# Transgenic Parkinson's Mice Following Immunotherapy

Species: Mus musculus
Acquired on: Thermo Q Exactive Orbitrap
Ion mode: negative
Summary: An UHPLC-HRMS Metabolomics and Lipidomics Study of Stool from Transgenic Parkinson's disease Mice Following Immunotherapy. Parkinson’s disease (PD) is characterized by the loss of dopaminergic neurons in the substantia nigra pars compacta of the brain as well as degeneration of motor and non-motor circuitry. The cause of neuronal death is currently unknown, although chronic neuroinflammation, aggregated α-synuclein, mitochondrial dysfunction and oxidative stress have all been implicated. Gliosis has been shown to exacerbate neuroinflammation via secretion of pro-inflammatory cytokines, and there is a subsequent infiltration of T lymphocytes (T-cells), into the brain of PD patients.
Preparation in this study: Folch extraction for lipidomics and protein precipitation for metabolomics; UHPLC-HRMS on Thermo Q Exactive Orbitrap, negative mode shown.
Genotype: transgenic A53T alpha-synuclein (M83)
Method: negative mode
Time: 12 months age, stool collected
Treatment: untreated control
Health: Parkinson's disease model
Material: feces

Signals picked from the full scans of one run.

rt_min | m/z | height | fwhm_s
4.03 | 652.872 | 7.9e4 | 330
4.16 | 786.843 | 1.6e6 | 372
4.18 | 284.931 | 1.1e5 | 334
4.19 | 1094.764 | 7.8e4 | 250
4.24 | 1059.796 | 7.3e4 | 315
4.27 | 787.846 | 2.3e5 | 370
4.48 | 922.818 | 6.9e5 | 365
4.58 | 465.304 | 4.8e5 | 8
4.71 | 1058.793 | 3.6e5 | 336
4.71 | 651.872 | 3.0e5 | 357
4.71 | 665.844 | 1.8e5 | 351
4.88 | 801.819 | 9.6e4 | 370
4.94 | 1194.768 | 1.7e5 | 294
5.10 | 479.320 | 7.9e4 | 6
5.52 | 396.348 | 7.5e4 | 5
5.53 | 493.336 | 1.0e5 | 5
5.61 | 1330.742 | 9.8e4 | 228
5.61 | 400.909 | 9.0e4 | 854
5.61 | 248.974 | 8.1e4 | 20
5.64 | 384.909 | 8.1e4 | 705
6.10 | 607.422 | 1.8e5 | 5
6.17 | 619.422 | 7.8e4 | 5
6.21 | 564.344 | 1.9e5 | 4
6.42 | 621.437 | 5.5e5 | 6
6.42 | 663.070 | 1.3e5 | 47
6.43 | 699.028 | 8.0e4 | 50
6.44 | 697.031 | 7.9e4 | 46
6.52 | 678.435 | 4.4e5 | 5
6.58 | 736.441 | 8.6e4 | 5
6.66 | 248.974 | 8.2e4 | 31
6.66 | 384.961 | 7.9e4 | 678
6.66 | 733.427 | 7.5e4 | 5
6.67 | 665.440 | 4.9e6 | 5
6.67 | 801.415 | 1.3e5 | 5
6.67 | 937.390 | 7.6e4 | 5
6.68 | 386.939 | 1.7e5 | 718
6.72 | 729.057 | 7.9e4 | 56
7.03 | 248.974 | 7.2e4 | 32
7.12 | 588.467 | 1.0e5 | 5
7.15 | 727.060 | 1.2e5 | 64
7.15 | 741.075 | 1.0e5 | 21
7.15 | 739.078 | 9.0e4 | 39
7.16 | 691.101 | 2.2e5 | 19
7.16 | 693.098 | 2.0e5 | 21
7.16 | 753.094 | 8.9e4 | 19
7.17 | 593.451 | 1.5e5 | 5
7.17 | 677.085 | 1.0e5 | 20
7.17 | 705.117 | 1.7e5 | 16
7.17 | 643.125 | 1.2e5 | 11
7.17 | 641.126 | 9.7e4 | 8
7.17 | 679.082 | 8.9e4 | 64
7.17 | 669.159 | 7.2e4 | 9
7.18 | 589.153 | 1.4e5 | 6
7.18 | 623.114 | 1.4e5 | 6
7.18 | 655.143 | 1.4e5 | 10
7.18 | 725.063 | 1.2e5 | 57
7.18 | 637.130 | 1.0e5 | 7
7.18 | 703.120 | 8.5e4 | 12
7.19 | 629.109 | 1.1e5 | 14
7.19 | 561.121 | 8.2e4 | 6
7.19 | 603.169 | 7.7e4 | 6
7.19 | 659.073 | 7.7e4 | 7
7.19 | 609.098 | 7.2e4 | 6
7.20 | 657.140 | 2.0e5 | 11
7.20 | 671.156 | 1.3e5 | 10
7.20 | 587.156 | 7.4e4 | 7
7.20 | 659.137 | 1.7e5 | 12
7.20 | 627.110 | 1.2e5 | 9
7.20 | 709.111 | 9.4e4 | 12
7.20 | 661.072 | 8.7e4 | 10
7.21 | 689.104 | 1.3e5 | 12
7.21 | 575.137 | 7.8e4 | 7
7.21 | 675.087 | 7.5e4 | 10
7.22 | 719.133 | 1.1e5 | 43
7.27 | 383.353 | 7.3e4 | 6
7.32 | 1200.785 | 2.3e5 | 26
7.32 | 1336.759 | 1.2e5 | 13
7.34 | 690.472 | 2.1e5 | 5
7.37 | 704.487 | 7.6e4 | 5
7.38 | 741.863 | 8.1e4 | 8
7.44 | 625.111 | 7.1e4 | 8
7.45 | 778.569 | 2.9e5 | 5
7.45 | 846.556 | 7.4e4 | 5
7.45 | 720.483 | 1.3e5 | 5
7.47 | 721.130 | 1.1e5 | 42
7.62 | 1175.777 | 7.4e4 | 4
7.67 | 747.567 | 8.4e4 | 6
7.70 | 623.114 | 9.8e4 | 7
7.70 | 589.153 | 9.3e4 | 7
7.73 | 760.559 | 1.1e5 | 6
7.75 | 685.172 | 8.2e4 | 14
7.82 | 1064.810 | 5.3e5 | 28
7.82 | 1336.759 | 1.4e5 | 19
7.83 | 553.495 | 1.8e5 | 5
7.84 | 621.482 | 4.9e5 | 5
7.84 | 520.951 | 1.0e5 | 30
7.84 | 248.974 | 7.9e4 | 9
7.84 | 944.809 | 7.7e4 | 28
7.84 | 792.860 | 3.5e6 | 29
7.84 | 662.477 | 2.1e6 | 6
7.84 | 469.913 | 1.4e5 | 60
7.84 | 808.834 | 1.3e5 | 29
7.84 | 605.888 | 9.5e4 | 33
7.85 | 566.900 | 1.1e5 | 29
7.85 | 1065.813 | 9.9e4 | 28
7.85 | 776.470 | 7.2e4 | 6
7.86 | 536.884 | 2.6e5 | 32
7.86 | 672.859 | 1.7e5 | 30
7.86 | 928.835 | 1.1e6 | 29
7.86 | 325.896 | 2.2e5 | 99
7.87 | 1200.784 | 3.1e5 | 20
7.90 | 248.974 | 7.4e4 | 2
8.10 | 248.974 | 7.4e4 | 9
8.29 | 670.837 | 8.4e4 | 7
8.29 | 596.819 | 7.4e4 | 7
8.30 | 673.835 | 3.1e5 | 6
8.31 | 801.819 | 9.3e4 | 6
8.31 | 770.866 | 7.9e4 | 6
8.34 | 582.511 | 1.4e5 | 6
8.36 | 650.498 | 2.6e5 | 5
8.47 | 248.974 | 8.3e4 | 43
8.50 | 762.529 | 9.8e4 | 6
8.52 | 520.910 | 1.4e7 | 264
8.52 | 656.885 | 6.7e6 | 176
8.52 | 792.860 | 3.8e6 | 128
8.52 | 1064.810 | 5.6e5 | 227
8.52 | 801.818 | 1.2e5 | 7
8.52 | 695.504 | 1.1e5 | 6
8.53 | 649.514 | 2.1e7 | 6
8.53 | 581.526 | 8.4e6 | 6
8.53 | 535.519 | 8.8e4 | 4
8.54 | 1194.768 | 1.5e5 | 36
8.54 | 571.498 | 1.0e5 | 6
8.54 | 749.534 | 5.6e5 | 6
8.66 | 582.881 | 1.1e5 | 33
8.68 | 922.818 | 5.6e5 | 25
8.68 | 673.835 | 2.8e5 | 8
8.68 | 787.846 | 2.0e5 | 21
8.68 | 634.891 | 1.5e5 | 8
8.69 | 664.513 | 8.2e6 | 6
8.69 | 650.868 | 2.9e6 | 8
8.69 | 668.840 | 3.3e5 | 7
8.69 | 550.519 | 1.5e5 | 6
8.69 | 362.941 | 1.2e5 | 9
8.69 | 770.865 | 1.1e5 | 8
8.69 | 596.526 | 5.8e6 | 6
8.69 | 665.843 | 1.7e5 | 8
8.69 | 675.833 | 1.3e5 | 8
8.69 | 396.890 | 1.1e5 | 7
8.69 | 586.498 | 9.9e4 | 5
8.70 | 529.868 | 2.5e5 | 20
8.70 | 393.893 | 1.1e5 | 10
8.71 | 786.843 | 1.4e6 | 22
8.71 | 532.865 | 1.8e5 | 9
8.71 | 504.936 | 7.1e4 | 60
8.80 | 834.632 | 9.8e4 | 7
8.84 | 844.608 | 7.9e4 | 9
8.89 | 663.530 | 1.6e5 | 7
9.03 | 248.974 | 7.7e4 | 4
9.05 | 874.579 | 9.2e4 | 8
9.06 | 806.592 | 9.7e5 | 8
9.14 | 248.973 | 7.1e4 | 9
9.22 | 719.542 | 1.2e5 | 7
9.24 | 718.539 | 2.9e5 | 7
9.26 | 928.835 | 1.2e6 | 193
9.26 | 1336.759 | 1.2e5 | 252
9.27 | 944.809 | 7.4e4 | 248
9.27 | 248.974 | 7.9e4 | 21
9.27 | 563.550 | 7.7e4 | 7
9.28 | 677.545 | 2.4e7 | 7
9.29 | 609.557 | 8.5e6 | 7
9.29 | 1058.792 | 3.2e5 | 12
9.29 | 723.534 | 1.3e5 | 7
9.29 | 599.529 | 1.2e5 | 6
9.29 | 801.818 | 9.6e4 | 8
9.30 | 808.834 | 1.5e5 | 231
9.30 | 1330.742 | 7.5e4 | 19
9.31 | 1200.785 | 2.8e5 | 251
9.48 | 888.678 | 1.4e5 | 8
9.55 | 862.663 | 2.5e5 | 8
9.55 | 930.650 | 8.5e4 | 8
9.71 | 691.561 | 9.2e4 | 8
9.84 | 248.974 | 7.9e4 | 12
9.96 | 876.679 | 1.0e5 | 9
10.12 | 705.577 | 6.4e6 | 9
10.13 | 637.589 | 1.9e6 | 9
10.41 | 890.694 | 2.0e5 | 9
10.68 | 862.654 | 7.4e4 | 12
10.97 | 796.629 | 8.9e4 | 11
11.18 | 733.608 | 8.6e4 | 12
13.32 | 705.577 | 8.4e4 | 99
13.39 | 677.546 | 1.0e5 | 114
13.47 | 242.944 | 1.3e5 | 281
